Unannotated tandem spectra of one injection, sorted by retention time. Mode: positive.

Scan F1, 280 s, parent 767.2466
93.070,8  126.055,8  139.074,16  141.069,9  147.085,8  149.098,8  151.073,9  153.091,8  173.057,8  191.093,8  210.034,8  219.155,8  230.971,8  270.167,10  277.169,8  335.052,18  365.100,100  366.102,13  367.213,8  376.213,8  395.071,40  396.082,13  425.122,100  426.127,30  443.130,11  469.673,12  581.244,8  607.151,8

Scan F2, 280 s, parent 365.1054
127.077,44  133.102,47  155.105,49  200.112,42  203.178,47  211.029,42  225.111,47  243.096,100  266.110,49  285.094,36  300.151,60  306.188,49  313.157,47  317.088,49  324.166,42  329.200,53  333.735,47  335.048,53  339.026,44  343.157,44  345.199,33  350.074,38  351.076,58  357.036,53  363.209,87

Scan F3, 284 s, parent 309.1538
107.050,36  119.047,47  133.065,47  137.060,65  147.042,27  147.079,54  149.058,36  161.059,42  162.068,49  163.074,46  165.073,34  171.080,26  175.075,36  179.077,35  185.058,31  185.094,31  215.109,26  227.138,27  235.075,100  255.101,45  267.103,66  273.183,50  275.198,43  277.121,78  278.121,38  291.195,51  293.209,28  307.185,45

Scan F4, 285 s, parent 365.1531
117.067,75  191.060,71  201.101,75  209.090,100  223.066,68  233.149,93  234.097,82  243.095,75  275.127,71  303.200,79  320.180,82  327.212,79  329.240,79  337.129,75  345.197,96  347.150,75  347.193,68  348.203,46  349.192,61  358.209,93  363.214,50

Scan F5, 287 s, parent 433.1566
165.056,22  183.028,25  285.072,21  288.059,28  300.052,21  302.045,27  303.053,21  311.059,51  314.043,21  316.051,20  317.065,20  323.060,19  330.070,20  331.079,21  341.029,27  341.063,24  342.068,21  345.058,27  355.049,23  359.072,23  360.083,19  373.051,20  399.293,20  403.099,26  404.116,21  415.232,27  418.127,35  431.132,100

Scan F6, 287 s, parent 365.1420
95.083,51  108.089,51  125.099,65  130.048,70  163.142,51  164.080,51  209.113,59  232.082,57  243.088,59  249.145,51  301.150,57  325.072,51  347.184,41  363.176,100

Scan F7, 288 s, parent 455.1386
107.085,9  109.060,9  145.083,12  146.098,15  165.096,11  207.165,10  209.122,10  245.147,12  264.078,10  311.056,9  315.695,9  320.226,9  328.295,10  332.299,10  367.224,9  369.915,10  382.062,9  391.273,9  412.236,9  422.271,9  425.083,40  435.275,9  440.109,100  441.115,26  441.340,10  452.280,11  453.124,7  453.345,9

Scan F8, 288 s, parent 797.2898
137.051,5  171.083,5  201.089,5  228.113,5  261.171,5  268.998,5  338.825,5  349.205,5  361.195,6  361.232,6  362.204,5  363.179,10  363.218,7  365.136,100  365.191,11  366.138,33  367.252,7  423.763,5  425.082,11  440.104,7  455.131,51  456.129,17  457.134,6  490.802,6  536.107,5  702.289,5  795.344,6  795.388,7

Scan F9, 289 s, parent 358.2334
104.947,9  105.033,19  109.098,7  115.084,15  117.069,9  127.068,7  159.079,7  163.074,50  208.113,12  221.105,14  222.124,7  226.214,59  229.121,7  235.122,10  269.148,8  272.142,8  276.256,8  285.137,7  287.149,7  313.163,10  317.205,9  326.163,21  327.169,15  328.176,7  330.131,7  342.195,100  343.198,38  355.242,7

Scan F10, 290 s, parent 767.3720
91.053,11  211.130,7  216.128,8  244.171,8  288.285,31  299.094,8  299.207,8  334.224,8  335.219,75  336.223,11  337.106,35  338.108,14  398.228,9  425.081,33  426.088,10  427.076,9  449.256,10  455.130,100  456.132,20  457.132,15  461.231,8  466.253,8  528.136,8  543.729,8  586.846,8  593.337,8  711.789,9  765.373,11

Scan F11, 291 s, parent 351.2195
91.053,24  131.050,24  155.092,28  161.091,22  187.153,26  193.165,26  201.104,22  241.139,30  263.916,23  269.161,23  277.139,26  277.225,23  284.130,31  313.667,29  331.165,23  331.225,22  349.195,100

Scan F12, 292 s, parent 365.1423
160.995,7  171.143,6  181.126,5  184.116,6  211.093,6  245.070,6  260.202,6  278.146,5  304.225,6  311.214,6  324.169,6  353.136,6  363.223,9  365.138,100

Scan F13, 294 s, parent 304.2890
127.112,37  137.071,41  141.085,41  145.100,59  182.155,50  189.130,50  200.087,48  203.184,41  209.051,43  213.122,70  240.232,52  256.266,100  265.086,41  286.268,35  288.199,41  289.182,46  302.279,43

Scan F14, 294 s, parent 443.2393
111.074,9  121.102,7  133.106,7  160.099,7  171.140,9  172.981,8  191.054,7  195.107,7  211.168,7  222.986,7  237.188,7  282.249,7  300.150,7  315.151,8  328.098,7  338.166,8  355.107,23  371.137,21  399.169,100  400.178,32  400.218,9  401.180,14  403.171,8  413.186,10  414.178,7  427.237,13  441.259,10  441.369,12

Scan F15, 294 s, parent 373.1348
127.043,43  134.042,39  135.044,70  137.024,34  167.032,34  177.053,34  183.024,49  211.024,100  227.079,36  229.048,72  233.045,34  244.066,34  254.062,43  255.064,51  271.066,70  283.063,88  284.067,45  285.041,57  299.053,90  300.060,63  321.233,34  337.213,48  343.082,84  344.089,55  355.204,46  358.099,42  359.112,46  371.220,46

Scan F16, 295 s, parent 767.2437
167.061,2  221.140,2  223.129,2  241.161,2  333.158,2  350.034,3  365.061,37  365.131,2  366.065,10  367.066,2  380.084,4  393.222,3  395.109,100  395.202,2  395.250,3  396.111,29  396.237,4  397.109,4  397.661,3  410.800,2  413.121,4  420.246,3  425.110,2  528.301,2  632.287,2  748.483,3  765.378,3  765.441,3

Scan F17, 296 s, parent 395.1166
123.042,26  125.095,32  127.117,33  135.116,26  141.090,30  151.044,28  167.109,28  174.139,30  177.100,30  187.107,28  212.957,28  213.129,30  234.951,28  235.169,26  261.071,26  266.224,32  268.157,28  273.178,39  291.133,26  295.228,33  304.239,26  337.063,28  339.128,28  340.807,34  365.058,43  380.086,100  381.092,50  393.225,36

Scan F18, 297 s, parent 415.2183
107.087,9  119.086,100  120.088,18  121.096,5  129.055,8  130.048,5  135.081,29  137.083,6  151.110,5  153.135,6  155.113,7  157.985,6  165.075,5  174.937,8  229.141,10  236.100,5  237.109,8  252.157,5  281.139,8  285.136,9  313.178,6  321.251,5  369.126,19  383.241,6  387.139,14  392.138,11  395.104,7  396.239,7

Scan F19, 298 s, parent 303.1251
129.050,26  143.066,6  143.128,8  151.107,8  151.146,7  161.059,7  174.985,7  184.073,10  197.078,7  205.076,7  230.247,8  240.233,8  257.033,9  264.068,7  265.164,8  267.191,7  269.216,8  285.193,8  287.197,8  303.121,100

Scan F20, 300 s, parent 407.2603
93.067,8  106.032,7  112.971,8  121.040,20  122.047,9  139.050,12  149.134,6  153.093,9  157.120,12  175.074,7  198.106,8  201.149,6  229.074,7  229.162,7  248.104,6  259.039,6  270.180,8  277.126,6  347.150,8  351.218,7  365.154,6  367.180,6  373.664,8  383.166,7  389.243,24  392.736,7  405.221,16  407.254,100

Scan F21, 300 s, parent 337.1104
121.065,19  139.111,23  149.064,21  151.098,23  165.129,23  202.125,19  210.109,25  225.102,22  237.185,27  247.169,20  249.192,19  296.253,23  303.248,19  321.119,21  335.176,18  335.217,100

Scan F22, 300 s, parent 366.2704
121.063,17  141.128,21  149.095,20  153.125,23  162.092,17  163.068,19  170.086,18  181.131,17  222.114,17  224.136,25  231.213,18  245.185,17  250.186,14  262.187,17  275.194,18  293.148,17  305.186,22  309.211,21  331.271,16  333.203,16  348.252,100  349.267,20  351.214,25  364.231,17  366.273,35

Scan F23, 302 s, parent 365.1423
121.104,38  164.080,30  169.092,29  183.109,28  227.093,38  235.163,28  243.091,30  243.129,36  251.199,32  294.211,28  328.198,29  331.192,25  348.252,22  363.215,100

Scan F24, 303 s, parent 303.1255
105.070,7  106.071,8  109.065,7  145.085,6  149.095,7  151.107,7  171.140,8  172.010,8  181.087,6  217.076,8  240.232,11  249.185,7  267.154,8  285.279,6  297.130,6  301.176,5  301.257,8  301.281,6  303.122,100

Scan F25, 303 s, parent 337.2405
131.070,6  137.060,7  153.091,7  196.072,7  209.159,7  224.133,8  273.139,8  275.741,7  295.084,7  317.204,8  319.234,7  321.169,6  335.214,18  337.236,100

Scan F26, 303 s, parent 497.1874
112.079,54  121.065,60  126.129,66  135.082,63  151.112,54  152.997,60  161.096,57  183.023,63  183.103,60  211.142,54  233.082,100  233.158,54  261.115,57  294.207,57  333.209,57  333.234,60  335.181,54  351.184,54  354.235,60  369.101,54  383.232,57  385.267,60  422.189,54  443.284,74  443.320,63  446.257,63  476.275,69  495.272,60

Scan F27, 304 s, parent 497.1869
125.059,69  125.097,58  127.075,67  127.111,61  143.109,100  147.118,61  159.119,69  177.111,61  195.143,56  209.116,86  254.150,81  261.109,92  285.089,64  289.175,58  293.201,81  295.180,67  309.218,72  328.124,64  334.135,75  337.246,89  342.656,67  344.148,58  360.243,67  420.332,64  443.267,69  476.309,83  494.299,61  495.263,61

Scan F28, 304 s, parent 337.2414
109.029,10  109.098,10  197.109,9  201.160,12  249.114,9  259.170,9  275.107,9  276.180,10  301.150,10  301.207,11  313.178,9  323.192,10  335.146,19  335.182,31  335.221,50  337.236,100

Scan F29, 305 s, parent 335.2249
129.095,36  137.060,53  143.074,35  149.058,98  149.100,45  150.063,60  173.094,42  175.074,35  179.045,35  186.159,36  209.081,42  220.133,38  227.057,36  239.044,44  248.004,45  261.149,35  267.103,42  277.218,36  289.175,35  318.229,36  318.950,42  319.276,35  333.205,100

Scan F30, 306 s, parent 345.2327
101.060,15  105.034,15  111.044,27  115.077,6  119.084,5  124.112,6  129.055,100  130.057,7  133.067,5  139.113,9  139.151,6  147.066,15  155.106,8  163.074,31  163.150,20  164.079,10  164.148,9  181.159,46  182.160,6  199.168,65  200.173,8  222.120,7  231.170,7  240.231,6  263.199,8  299.226,6  309.203,22  327.214,16

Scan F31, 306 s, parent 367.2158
105.029,7  118.061,9  120.091,7  132.996,7  145.104,10  163.124,7  177.121,9  185.129,7  196.166,9  220.803,7  243.116,8  283.138,7  341.163,8  348.206,7  348.234,7  351.251,8  365.136,100  365.184,6  365.234,7

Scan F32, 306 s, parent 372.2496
76.907,10  98.058,8  120.067,10  215.022,8  233.152,9  235.122,19  237.142,10  238.126,10  250.081,9  251.154,19  254.071,10  254.247,100  255.250,23  256.250,9  269.132,8  274.201,9  317.208,18  327.188,13  328.191,19  329.206,8  340.179,33  341.188,15  342.206,11  356.212,90  356.278,12  357.214,45  358.224,15  370.220,9

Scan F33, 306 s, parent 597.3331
100.929,25  109.102,23  139.055,21  140.109,25  143.109,20  147.118,26  165.090,26  166.994,20  195.032,21  203.127,21  214.145,22  254.100,21  293.199,29  302.058,21  328.225,26  331.187,24  362.961,23  367.212,21  383.119,21  383.178,24  387.228,24  405.221,25  410.207,22  417.232,22  507.762,24  508.538,24  595.344,100  595.489,22

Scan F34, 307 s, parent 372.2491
121.100,7  135.079,6  145.102,6  150.056,7  155.107,8  171.104,6  181.161,8  189.108,6  209.110,6  213.116,7  214.218,6  233.033,6  237.133,7  240.069,7  242.122,6  254.246,30  268.264,10  269.112,12  278.169,6  287.150,7  287.231,8  291.238,6  299.149,6  340.178,18  341.186,15  356.212,100  357.214,19  358.209,8

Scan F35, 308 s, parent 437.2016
121.039,62  124.081,16  127.010,16  128.065,21  149.100,19  175.108,16  179.109,18  223.123,17  231.137,20  238.145,16  246.017,16  263.161,16  320.151,16  322.164,18  358.193,16  363.428,17  387.255,18  404.314,18  407.321,16  417.236,20  417.267,35  435.230,11  435.281,100

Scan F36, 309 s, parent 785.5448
211.204,1  268.264,100  269.267,13  270.270,2  371.327,73  372.329,18  373.332,2

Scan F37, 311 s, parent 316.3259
105.035,12  106.073,4  106.091,3  107.082,4  125.101,4  143.102,4  149.061,12  151.066,3  153.093,4  154.170,3  163.147,3  169.148,3  195.146,3  203.143,4  206.019,4  207.171,4  211.139,4  217.190,3  223.051,4  258.201,4  261.218,4  275.081,4  279.231,5  280.189,4  296.093,4  296.231,4  297.242,4  316.321,100

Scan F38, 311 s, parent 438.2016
113.062,12  121.038,15  123.042,12  139.048,11  151.112,20  168.993,10  195.096,13  213.166,10  249.038,11  279.221,11  338.304,10  368.161,13  371.139,11  371.207,15  403.273,8  413.217,14  414.280,10  418.270,16  419.277,11  420.283,11  421.335,11  435.282,48  436.291,29  438.201,100

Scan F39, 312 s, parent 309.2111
109.102,12  123.082,10  127.078,12  134.106,8  137.091,17  145.098,11  149.100,16  153.088,12  163.111,27  164.113,11  165.094,14  165.126,8  173.098,8  177.127,10  179.106,21  189.128,17  191.108,14  193.124,11  207.138,72  208.144,12  209.141,11  245.189,28  263.202,14  273.184,24  274.185,12  291.195,100  292.196,22  307.187,10

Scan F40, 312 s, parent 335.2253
106.038,53  149.060,79  159.077,61  166.011,53  195.096,90  197.081,61  221.034,58  230.141,53  245.191,61  279.098,39  293.059,66  294.238,63  301.173,45  301.989,50  310.198,55  324.090,53  326.658,58  333.208,100

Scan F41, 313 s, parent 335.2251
91.053,38  105.035,52  123.081,46  137.137,37  149.060,100  150.064,37  184.184,48  199.073,44  202.165,37  221.996,38  223.063,40  231.201,37  235.134,38  257.987,44  275.199,35  276.210,37  277.202,44  288.169,37  288.256,37  301.167,25  303.075,46  314.157,38  317.265,40  331.212,37  333.203,88

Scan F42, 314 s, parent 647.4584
93.071,5  107.085,5  119.085,5  122.113,5  127.113,6  131.089,6  142.096,5  156.047,5  193.088,5  203.090,5  205.076,5  253.119,5  254.147,6  307.152,6  335.220,100  336.222,36  337.102,21  337.195,6  337.231,17  346.150,5  359.218,5  368.730,6  397.911,8  409.198,5  437.189,7  443.242,5  488.541,5  591.358,5

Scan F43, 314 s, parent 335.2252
99.086,69  105.031,71  106.038,74  119.089,54  123.011,57  125.099,57  133.097,66  145.085,60  147.053,54  161.122,57  189.114,60  193.121,63  214.917,63  216.941,80  234.142,74  242.088,69  251.164,63  276.196,63  277.225,60  280.236,80  289.131,71  292.199,63  293.069,60  296.228,71  302.262,60  319.225,63  320.254,69  333.199,100

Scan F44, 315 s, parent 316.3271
101.055,16  103.056,23  105.036,20  111.115,18  116.065,16  121.104,16  133.095,16  139.112,30  147.115,16  149.059,57  150.134,17  161.135,20  163.075,62  167.109,18  169.120,18  181.121,18  185.119,16  237.188,16  256.157,16  259.132,16  261.218,31  268.261,20  274.175,19  279.232,72  281.211,100  282.213,23  283.209,25  299.303,18

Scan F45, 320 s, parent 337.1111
95.083,4  110.975,5  116.063,4  149.132,4  152.069,5  158.979,5  159.117,5  165.055,5  191.142,4  217.120,5  221.146,5  223.146,6  235.135,5  235.169,8  241.167,5  242.032,6  266.953,4  272.876,4  281.032,4  299.197,5  307.197,4  317.209,5  335.219,100

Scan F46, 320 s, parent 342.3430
95.083,19  100.076,17  105.034,17  106.042,19  109.099,16  111.077,16  115.071,17  120.099,26  125.097,16  133.083,18  138.105,18  143.052,16  145.066,16  154.074,17  163.075,100  168.116,19  182.120,17  183.104,16  196.052,16  199.135,17  227.123,30  251.208,18  265.016,26  271.020,17  272.187,21  303.155,17  325.202,21  340.114,27

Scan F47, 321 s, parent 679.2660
125.061,10  148.988,9  167.022,10  213.056,10  215.042,9  218.035,9  240.069,12  259.069,10  265.025,10  294.092,11  326.202,11  334.100,11  337.104,61  339.113,11  362.708,9  363.177,10  363.242,10  365.134,100  366.145,35  366.205,14  367.110,9  367.216,17  368.158,10  371.139,9  377.057,10  419.102,9  455.260,9  506.272,10

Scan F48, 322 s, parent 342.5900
105.034,100  106.036,6  133.102,6  149.059,87  150.063,12  150.986,12  151.110,7  163.077,32  170.993,7  177.000,8  197.114,9  204.972,10  208.972,6  212.985,7  215.128,6  220.992,11  232.996,6  237.010,7  238.999,11  265.015,9  267.014,8  269.006,8  283.025,27  285.023,8  325.202,8  325.249,7  326.203,5  340.115,23

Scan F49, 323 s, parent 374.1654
97.068,2  97.109,2  105.034,28  105.094,2  106.037,1  116.073,2  123.044,2  137.092,2  143.836,2  149.060,100  150.064,20  151.064,2  165.126,2  254.245,2  258.105,2  268.264,3  269.263,2  273.063,2  277.152,2  279.274,2  315.117,1  323.207,2  336.188,2  337.242,2  372.342,1

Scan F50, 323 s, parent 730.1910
105.035,8  147.082,8  149.060,25  150.066,10  160.991,7  179.005,20  197.007,16  197.131,12  210.117,7  221.093,7  227.024,7  243.125,8  262.049,7  273.073,13  277.169,8  291.089,8  312.049,7  337.105,17  416.064,48  417.062,14  419.200,8  420.234,8  422.213,7  430.056,7  434.076,100  435.076,23  498.753,7  719.949,7

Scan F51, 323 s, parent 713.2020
105.041,9  119.089,10  125.059,11  149.059,46  173.140,13  179.000,12  181.008,10  193.057,10  215.022,13  216.030,10  249.045,10  267.056,17  277.119,10  287.059,10  330.037,10  337.102,11  371.083,15  377.154,11  398.236,14  399.076,100  400.081,58  416.213,10  417.088,33  417.260,12  418.087,26  460.164,10  499.522,10  695.443,11

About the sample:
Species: Homo sapiens
Acquired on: maXis
Preparation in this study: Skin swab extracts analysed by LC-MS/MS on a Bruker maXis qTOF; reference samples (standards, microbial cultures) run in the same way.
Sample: material: skin swab
Project: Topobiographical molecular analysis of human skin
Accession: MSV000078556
